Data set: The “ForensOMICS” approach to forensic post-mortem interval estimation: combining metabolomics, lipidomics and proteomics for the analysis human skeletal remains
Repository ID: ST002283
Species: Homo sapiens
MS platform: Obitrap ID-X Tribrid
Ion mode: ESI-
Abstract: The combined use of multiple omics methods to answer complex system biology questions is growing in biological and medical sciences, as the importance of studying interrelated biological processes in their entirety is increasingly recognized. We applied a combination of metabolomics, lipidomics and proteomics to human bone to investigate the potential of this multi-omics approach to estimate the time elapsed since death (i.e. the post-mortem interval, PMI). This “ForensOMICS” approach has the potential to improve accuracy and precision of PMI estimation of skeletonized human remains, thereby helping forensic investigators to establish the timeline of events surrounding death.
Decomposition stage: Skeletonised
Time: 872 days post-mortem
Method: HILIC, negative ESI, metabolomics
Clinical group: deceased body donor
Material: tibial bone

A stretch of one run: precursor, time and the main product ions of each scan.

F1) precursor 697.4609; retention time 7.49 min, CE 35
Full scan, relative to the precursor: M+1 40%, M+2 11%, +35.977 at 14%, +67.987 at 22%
strong (>30%): 112.985 281.247 629.473
medium (5-30%): 279.231 297.241 411.406 480.295 561.488

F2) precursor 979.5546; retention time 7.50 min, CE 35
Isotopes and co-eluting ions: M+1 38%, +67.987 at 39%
strong (>30%): 112.985 180.972
medium (5-30%): 100.959 104.933 127.962 138.026 172.841 216.880 248.959 593.324 827.152 829.882

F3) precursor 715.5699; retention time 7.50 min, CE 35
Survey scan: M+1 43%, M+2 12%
strong (>30%): 98.125 104.874 130.146 147.031 328.198 336.652 611.933 625.673 679.591 715.575

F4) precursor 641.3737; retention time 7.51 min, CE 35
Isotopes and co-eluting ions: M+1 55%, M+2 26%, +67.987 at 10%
strong (>30%): 463.273 465.273 507.319 597.369
medium (5-30%): 118.905 158.907 219.786 464.275 573.916

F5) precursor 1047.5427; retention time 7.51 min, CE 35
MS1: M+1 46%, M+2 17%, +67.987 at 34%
strong (>30%): 112.985 248.959 316.946 357.996 981.016
medium (5-30%): 156.955 157.810 182.229 186.946 188.921 194.826 217.972 230.808

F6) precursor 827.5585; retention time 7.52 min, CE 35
strong (>30%): 691.444 767.605
medium (5-30%): 96.960 117.951 174.955 238.128 240.071 242.943 278.031 342.264 409.189 545.293 759.433 827.557

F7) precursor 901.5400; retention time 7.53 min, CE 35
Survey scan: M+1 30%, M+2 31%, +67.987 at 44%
strong (>30%): 102.956 110.946 112.985 222.082 273.308 277.294 288.803 291.259 337.809 630.254 713.399 715.576

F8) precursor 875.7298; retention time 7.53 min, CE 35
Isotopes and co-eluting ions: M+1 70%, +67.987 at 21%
strong (>30%): 281.247 593.476 875.730
medium (5-30%): 211.132 293.210 299.257 311.221
weak (<5%): 312.224 348.945 366.250 422.090 535.804 611.483 665.211

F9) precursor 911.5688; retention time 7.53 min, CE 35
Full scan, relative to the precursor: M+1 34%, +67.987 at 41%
strong (>30%): 112.985 715.572
medium (5-30%): 104.921 135.969 180.972 210.181 329.968 330.980 441.993 511.952 520.427

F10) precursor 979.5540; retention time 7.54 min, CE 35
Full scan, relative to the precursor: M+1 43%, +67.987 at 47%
strong (>30%): 112.985 211.249 296.126 309.355 381.819 468.417 508.175 551.294 626.249 681.270
medium (5-30%): 99.038

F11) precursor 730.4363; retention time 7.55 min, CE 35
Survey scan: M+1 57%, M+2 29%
strong (>30%): 463.291 553.341 595.388 685.439
medium (5-30%): 229.137 247.240 313.946 462.288 552.339 594.389 712.975
weak (<5%): 407.361 557.626 632.440

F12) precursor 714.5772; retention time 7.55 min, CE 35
strong (>30%): 113.020 204.800 205.975 257.195 529.828 552.570 555.159 599.335 632.286 685.010
